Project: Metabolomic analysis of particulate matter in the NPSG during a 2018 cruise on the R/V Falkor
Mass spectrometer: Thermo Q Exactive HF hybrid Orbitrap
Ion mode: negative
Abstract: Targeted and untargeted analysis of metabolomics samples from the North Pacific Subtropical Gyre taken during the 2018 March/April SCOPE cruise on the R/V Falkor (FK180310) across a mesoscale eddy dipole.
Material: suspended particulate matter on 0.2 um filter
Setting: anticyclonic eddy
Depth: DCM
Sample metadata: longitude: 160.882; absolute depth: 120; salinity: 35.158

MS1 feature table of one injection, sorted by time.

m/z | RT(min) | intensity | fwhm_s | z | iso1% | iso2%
285.135 | 4.99 | 1.0e5 | 12 | - | - | -
61.009 | 5.00 | 1.8e5 | 20 | - | - | -
311.169 | 5.00 | 1.7e5 | 41 | - | - | -
280.983 | 5.00 | 1.5e5 | 12 | - | - | -
137.940 | 5.00 | 1.1e5 | 15 | - | - | -
299.150 | 5.02 | 2.0e5 | 35 | - | - | -
60.957 | 5.03 | 3.1e5 | 15 | - | - | -
259.155 | 5.03 | 9.7e4 | 5 | - | - | -
60.016 | 5.05 | 1.8e5 | 52 | - | - | -
405.213 | 5.05 | 1.5e5 | 28 | - | - | -
325.184 | 5.05 | 1.2e5 | 11 | - | - | -
130.040 | 5.06 | 1.9e5 | 5 | - | - | -
244.985 | 5.06 | 1.5e5 | 12 | - | - | -
293.125 | 5.06 | 1.3e5 | 7 | - | - | -
61.027 | 5.10 | 2.8e5 | 14 | - | - | -
227.349 | 5.10 | 2.3e5 | 24 | - | - | -
261.134 | 5.10 | 1.4e5 | 14 | - | - | -
301.129 | 5.10 | 1.4e5 | 21 | - | - | -
123.044 | 5.10 | 9.9e4 | 17 | - | - | -
61.010 | 5.13 | 2.0e5 | 6 | - | - | -
60.975 | 5.13 | 2.0e5 | 18 | - | - | -
117.018 | 5.13 | 1.3e5 | 30 | - | - | -
113.023 | 5.13 | 9.2e4 | 9 | - | - | -
373.187 | 5.14 | 2.0e5 | 17 | - | - | -
189.113 | 5.14 | 1.4e5 | 16 | - | - | -
562.874 | 5.14 | 1.0e5 | 11 | - | - | -
116.933 | 5.16 | 3.4e5 | 121 | - | - | -
113.060 | 5.16 | 2.2e5 | 78 | - | - | -
80.011 | 5.16 | 1.8e5 | 191 | - | - | -
215.165 | 5.16 | 1.6e5 | 10 | - | - | -
60.974 | 5.16 | 1.5e5 | 23 | - | - | -
255.124 | 5.16 | 1.1e5 | 6 | - | - | -
299.114 | 5.16 | 1.1e5 | 17 | - | - | -
229.072 | 5.16 | 1.1e5 | 14 | - | - | -
158.007 | 5.16 | 8.0e4 | 6 | - | - | -
91.021 | 5.17 | 3.6e5 | 184 | - | - | -
183.102 | 5.17 | 1.3e5 | 5 | - | - | -
231.123 | 5.17 | 1.3e5 | 17 | - | - | -
317.125 | 5.17 | 8.9e4 | 6 | - | - | -
121.065 | 5.19 | 1.4e5 | 5 | - | - | -
